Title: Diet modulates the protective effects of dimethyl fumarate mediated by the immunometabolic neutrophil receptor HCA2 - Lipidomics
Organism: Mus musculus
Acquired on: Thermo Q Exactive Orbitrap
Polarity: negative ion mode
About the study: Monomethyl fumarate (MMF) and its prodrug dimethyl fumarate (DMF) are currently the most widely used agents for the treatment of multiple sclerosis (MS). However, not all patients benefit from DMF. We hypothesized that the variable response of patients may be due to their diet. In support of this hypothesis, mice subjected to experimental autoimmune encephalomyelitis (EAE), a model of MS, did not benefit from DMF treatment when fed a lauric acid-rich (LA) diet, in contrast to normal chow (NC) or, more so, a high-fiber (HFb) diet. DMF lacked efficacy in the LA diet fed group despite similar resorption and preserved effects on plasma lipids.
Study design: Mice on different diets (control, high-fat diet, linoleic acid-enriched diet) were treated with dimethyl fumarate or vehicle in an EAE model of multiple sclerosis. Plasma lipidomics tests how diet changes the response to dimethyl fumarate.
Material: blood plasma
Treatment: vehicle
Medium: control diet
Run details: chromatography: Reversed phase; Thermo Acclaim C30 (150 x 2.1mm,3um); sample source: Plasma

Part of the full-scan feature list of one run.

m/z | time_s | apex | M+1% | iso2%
902.6119 | 903 | 3.5e5 | 45 | -
592.5683 | 903 | 3.3e5 | - | -
1780.3100 | 903 | 3.1e5 | 97 | 64
774.6029 | 903 | 2.9e5 | - | -
769.6243 | 903 | 2.8e5 | - | -
863.6869 | 903 | 2.8e5 | 48 | -
1848.2971 | 903 | 2.4e5 | 103 | 65
1279.8268 | 903 | 2.2e5 | 73 | -
1916.2854 | 903 | 1.7e5 | 113 | -
970.5997 | 903 | 1.6e5 | - | -
352.8539 | 903 | 1.5e5 | - | -
662.6102 | 903 | 1.4e5 | 43 | -
2052.2615 | 903 | 1.3e5 | - | -
479.8028 | 903 | 7.9e4 | - | -
1106.5730 | 903 | 6.9e4 | - | -
1906.2625 | 903 | 6.6e4 | - | -
801.6221 | 903 | 6.4e4 | - | -
553.8039 | 903 | 5.7e4 | - | -
1171.5992 | 905 | 6.3e5 | 56 | 17
984.5555 | 905 | 5.5e5 | 47 | 19
830.6745 | 905 | 5.3e5 | - | -
1239.5851 | 905 | 3.7e5 | 51 | 25
1618.3228 | 905 | 3.4e5 | 102 | 61
822.5660 | 905 | 3.3e5 | 38 | -
821.6332 | 905 | 3.2e5 | 56 | 31
876.6816 | 905 | 3.2e5 | 69 | -
1686.3086 | 905 | 3.2e5 | 112 | 56
1754.2973 | 905 | 3.0e5 | 95 | -
1567.2529 | 905 | 3.0e5 | 83 | -
1307.5733 | 905 | 2.5e5 | 60 | -
889.6212 | 905 | 2.4e5 | 51 | -
957.6072 | 905 | 2.3e5 | 56 | 36
913.6690 | 905 | 2.2e5 | 55 | -
1635.2390 | 905 | 2.0e5 | - | -
1822.2832 | 905 | 2.0e5 | 90 | -
981.6547 | 905 | 1.7e5 | 44 | -
1025.5948 | 905 | 1.6e5 | 63 | 48
1375.5604 | 905 | 1.5e5 | 65 | -
1890.2733 | 905 | 1.5e5 | 115 | -
1049.6417 | 905 | 1.5e5 | 60 | -
